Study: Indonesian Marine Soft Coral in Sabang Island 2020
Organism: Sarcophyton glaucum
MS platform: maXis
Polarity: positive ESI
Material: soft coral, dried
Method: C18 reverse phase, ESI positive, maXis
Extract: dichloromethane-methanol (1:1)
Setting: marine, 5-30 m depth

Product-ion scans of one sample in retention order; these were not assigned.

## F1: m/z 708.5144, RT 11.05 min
strong (>30%): 495.2634 551.3276 552.3315 607.3915 608.3942 663.4554 664.4587
medium (5-30%): 439.2003 496.2657 497.2693 609.4015 665.4609
weak (<5%): 553.3333

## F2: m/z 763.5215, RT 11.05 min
strong (>30%): 101.0443
medium (5-30%): 102.1017 377.2202 378.2243 760.5989 761.5885
weak (<5%): 102.0458 184.0544 707.4951

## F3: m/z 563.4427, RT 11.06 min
strong (>30%): 307.1922 560.5211 563.4411
medium (5-30%): 135.0947 282.2659 285.2069 308.1945 560.4683 561.3520 561.3937 561.4399 561.5233
weak (<5%): 123.0549 123.0912 133.0775 305.1964 309.2054 325.2041

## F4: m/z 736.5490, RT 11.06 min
strong (>30%): 480.3075 736.5518
medium (5-30%): 74.0669 331.1814 416.3071 481.3145 669.5457 670.5488 672.5577 673.5569 733.5753 733.6094 734.5800
weak (<5%): 417.3081 482.3192 614.5617 630.5504 674.5646

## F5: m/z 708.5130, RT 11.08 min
strong (>30%): 495.2609 551.3268 552.3307 607.3922 608.3921 663.4529 664.4592
medium (5-30%): 424.2759 439.1978 496.2659 553.3329 609.3920 639.4949 665.4626 705.5091

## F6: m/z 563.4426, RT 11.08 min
strong (>30%): 307.1918 560.5190 563.4417
medium (5-30%): 308.1956 561.5237
weak (<5%): 559.5173

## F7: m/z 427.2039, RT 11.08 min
strong (>30%): 367.1797 427.2044
medium (5-30%): 149.0706 165.0703 237.0927 368.1824 385.2005 425.2142
weak (<5%): 119.0585 131.0614 195.0793 203.0885 205.1048

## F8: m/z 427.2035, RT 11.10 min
strong (>30%): 367.1802 427.2044
medium (5-30%): 123.0162 123.0584 149.0756 165.0706 219.1215 368.1854 385.1898 395.1719 425.2807
weak (<5%): 145.0797 168.0817 175.0884 195.0843 225.1126 239.1671 425.2399

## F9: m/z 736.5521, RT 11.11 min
strong (>30%): 480.3063 736.5537
medium (5-30%): 416.3049 417.3130 481.3120 672.5555 673.5619 734.5846
weak (<5%): 211.0774 358.3015 369.3394 418.3178 451.3112 481.3557 601.4838 614.5458 674.5596 733.5734

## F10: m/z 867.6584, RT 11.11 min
strong (>30%): 867.6587
weak (<5%): 356.0717 559.5085 560.5117 609.4490 637.4948 796.5165 797.5341 799.5728 864.6337 864.6924 865.6556

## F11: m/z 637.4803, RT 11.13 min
strong (>30%): 353.1999 637.4796
medium (5-30%): 354.2033
weak (<5%): 310.2991 634.5199 635.5264

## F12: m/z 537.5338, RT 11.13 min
strong (>30%): 282.2662
medium (5-30%): 281.2820 283.2709 299.2939
